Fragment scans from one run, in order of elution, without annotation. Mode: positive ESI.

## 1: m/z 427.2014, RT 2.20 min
163.086 = 4%; 181.097 = 60%; 234.160 = 100%; 262.155 = 39%; 427.201 = 4%

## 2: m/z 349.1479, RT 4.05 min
142.086 = 80%; 190.061 = 27%; 200.045 = 73%; 218.056 = 28%; 219.116 = 58%; 236.067 = 24%; 285.135 = 64%; 303.145 = 57%; 331.139 = 100%; 349.150 = 49%

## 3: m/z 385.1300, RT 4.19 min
168.969 = 9%; 184.965 = 4%; 212.959 = 77%; 213.967 = 4%; 230.970 = 6%; 270.030 = 100%; 288.040 = 10%; 301.048 = 3%; 344.103 = 5%; 362.114 = 4%

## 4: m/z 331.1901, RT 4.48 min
167.118 = 22%; 170.118 = 18%; 171.102 = 53%; 184.097 = 9%; 267.170 = 23%; 268.154 = 100%; 285.184 = 9%; 287.175 = 8%; 313.177 = 16%; 314.160 = 8%

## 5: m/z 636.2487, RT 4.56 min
86.097 = 12%; 132.102 = 5%; 222.074 = 43%; 236.089 = 6%; 313.175 = 7%; 323.193 = 5%; 324.084 = 5%; 324.198 = 5%; 330.149 = 5%; 335.158 = 100%

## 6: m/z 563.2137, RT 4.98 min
309.102 = 19%; 354.099 = 4%; 359.118 = 4%; 403.145 = 3%; 424.169 = 4%; 453.197 = 8%; 471.208 = 8%; 481.191 = 4%; 499.202 = 18%; 517.213 = 100%

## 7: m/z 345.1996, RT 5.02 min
86.097 = 3%; 152.107 = 100%; 170.118 = 3%; 171.102 = 6%; 180.102 = 20%; 208.883 = 3%; 226.894 = 3%; 280.868 = 3%; 281.186 = 3%; 282.170 = 12%

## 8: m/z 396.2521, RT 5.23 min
86.097 = 2%; 151.050 = 4%; 152.107 = 100%; 180.102 = 69%; 217.155 = 4%; 219.113 = 5%; 237.124 = 5%; 251.175 = 8%; 265.118 = 6%; 279.170 = 17%

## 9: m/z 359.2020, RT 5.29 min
122.060 = 2%; 166.123 = 2%; 172.112 = 3%; 177.088 = 56%; 200.107 = 100%; 207.099 = 19%; 214.144 = 4%; 228.102 = 16%; 283.151 = 2%; 359.197 = 4%

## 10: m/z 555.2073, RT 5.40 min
86.097 = 4%; 253.195 = 5%; 429.161 = 4%; 450.173 = 4%; 453.195 = 3%; 465.197 = 21%; 483.207 = 94%; 486.193 = 13%; 501.218 = 100%; 519.180 = 8%

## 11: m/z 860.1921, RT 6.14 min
177.089 = 97%; 207.099 = 100%; 239.126 = 6%; 253.140 = 18%; 269.136 = 9%; 283.152 = 90%; 301.162 = 13%; 315.178 = 15%; 442.040 = 9%; 445.988 = 7%

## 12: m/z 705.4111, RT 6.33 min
177.088 = 100%; 207.099 = 89%; 253.140 = 5%; 283.151 = 54%; 297.124 = 5%; 298.127 = 8%; 299.128 = 5%; 301.161 = 10%; 377.215 = 3%; 564.506 = 9%

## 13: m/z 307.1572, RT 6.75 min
197.012 = 14%; 213.007 = 30%; 214.986 = 44%; 229.002 = 100%; 232.997 = 17%; 239.059 = 20%; 247.012 = 23%; 255.054 = 23%; 257.033 = 35%; 307.158 = 55%

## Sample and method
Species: Alteromonas
Instrument: Q Exactive
This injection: extract: PPL SPE, not acidified; method: native ESI with post-column iron addition; medium: iron-supplemented medium; genotype: wild type
Title: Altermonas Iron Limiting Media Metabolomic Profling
